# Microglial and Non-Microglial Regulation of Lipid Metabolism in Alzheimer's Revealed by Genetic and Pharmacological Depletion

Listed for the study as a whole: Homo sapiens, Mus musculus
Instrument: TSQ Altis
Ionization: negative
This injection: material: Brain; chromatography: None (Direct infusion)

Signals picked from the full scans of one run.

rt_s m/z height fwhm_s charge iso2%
36 898.4 1.0e5 3 - -
36 858.2 9.5e4 10 - -
36 814.1 8.6e4 12 - -
36 876.5 8.6e4 8 - -
36 814.9 7.5e4 4 - -
36 641.4 7.3e4 14 - -
36 923.9 7.2e4 5 1 -
36 896.1 6.4e4 7 - -
36 737.9 6.4e4 14 - -
36 661.7 6.2e4 10 - -
36 627.6 6.1e4 5 - -
36 967.1 5.4e4 12 - -
36 980.2 5.3e4 5 - -
36 733.9 4.6e4 5 - -
36 975.5 3.1e4 6 - -
36 989.2 3.0e4 4 - -
37 721.6 8.9e4 4 - -
37 808.1 8.1e4 10 - -
37 703.8 7.4e4 14 - -
37 800.8 6.8e4 10 - -
37 866.6 6.7e4 9 - -
37 819.7 6.3e4 5 - -
37 757.7 6.3e4 18 - -
38 707.8 1.2e5 15 - -
38 829.4 8.8e4 4 - -
38 631.0 7.0e4 19 - -
38 669.5 5.5e4 3 - -
38 911.2 4.7e4 19 - -
38 626.8 7.2e4 29 - -
39 801.3 9.5e4 5 - -
39 899.1 8.0e4 8 - -
39 636.6 7.9e4 5 - -
39 635.0 6.9e4 20 - -
39 647.5 6.5e4 27 - -
39 938.4 5.6e4 8 - -
39 994.2 5.6e4 14 - -
39 979.1 5.4e4 6 - -
39 975.3 5.3e4 19 - -
39 961.7 5.0e4 10 - -
39 903.8 3.2e4 9 - -
40 812.5 9.6e4 18 - -
40 628.2 9.0e4 3 - -
40 735.8 8.3e4 10 - -
40 702.6 7.9e4 18 - -
40 604.4 7.3e4 10 - -
40 697.6 7.1e4 6 - -
40 830.1 7.0e4 13 - -
40 940.8 7.0e4 7 - -
40 773.0 6.9e4 7 - -
40 657.6 6.7e4 4 - -
40 649.5 6.1e4 6 - -
40 606.4 5.3e4 10 - -
40 950.8 5.1e4 5 - -
40 892.0 4.9e4 5 - -
40 931.3 4.9e4 9 - -
40 638.4 4.8e4 6 - -
41 716.9 1.3e5 6 - -
41 773.4 1.0e5 17 - -
41 732.5 9.6e4 13 - -
41 931.9 9.3e4 6 - -
41 629.8 8.4e4 10 - -
41 737.4 8.1e4 10 - -
41 780.8 8.1e4 19 - -
41 677.6 7.6e4 8 - -
41 965.6 7.5e4 10 - -
41 787.7 6.7e4 8 - -
41 667.9 6.5e4 6 - -
41 990.5 6.3e4 5 - -
41 973.3 6.0e4 10 - -
41 963.3 5.6e4 15 - -
41 610.6 5.2e4 16 - -
41 856.0 5.2e4 11 - -
41 940.0 5.1e4 6 - -
41 608.2 4.9e4 14 - -
41 974.7 4.5e4 14 - -
42 682.9 8.4e4 13 - -
42 681.5 7.2e4 23 - -
42 661.1 7.2e4 10 - -
42 617.3 6.6e4 4 - -
42 823.0 6.5e4 8 - -
42 992.3 6.0e4 24 - -
42 906.6 5.9e4 18 - -
42 818.0 5.8e4 4 - -
42 951.5 5.7e4 6 - -
42 985.1 5.6e4 6 - -
42 981.6 5.5e4 6 - -
42 959.8 5.2e4 8 - -
42 937.8 4.7e4 10 - -
42 857.0 4.6e4 4 - -
42 949.9 4.5e4 15 - -
42 626.2 4.1e4 6 - -
42 601.8 8.6e4 14 - -
42 866.4 8.3e4 15 - -
42 668.3 8.1e4 5 - -
42 803.7 8.0e4 6 - -
42 874.4 7.7e4 32 1 -
42 667.5 7.5e4 6 - -
42 777.7 7.2e4 6 - -
42 632.5 7.0e4 7 - -
42 641.2 6.1e4 14 - -
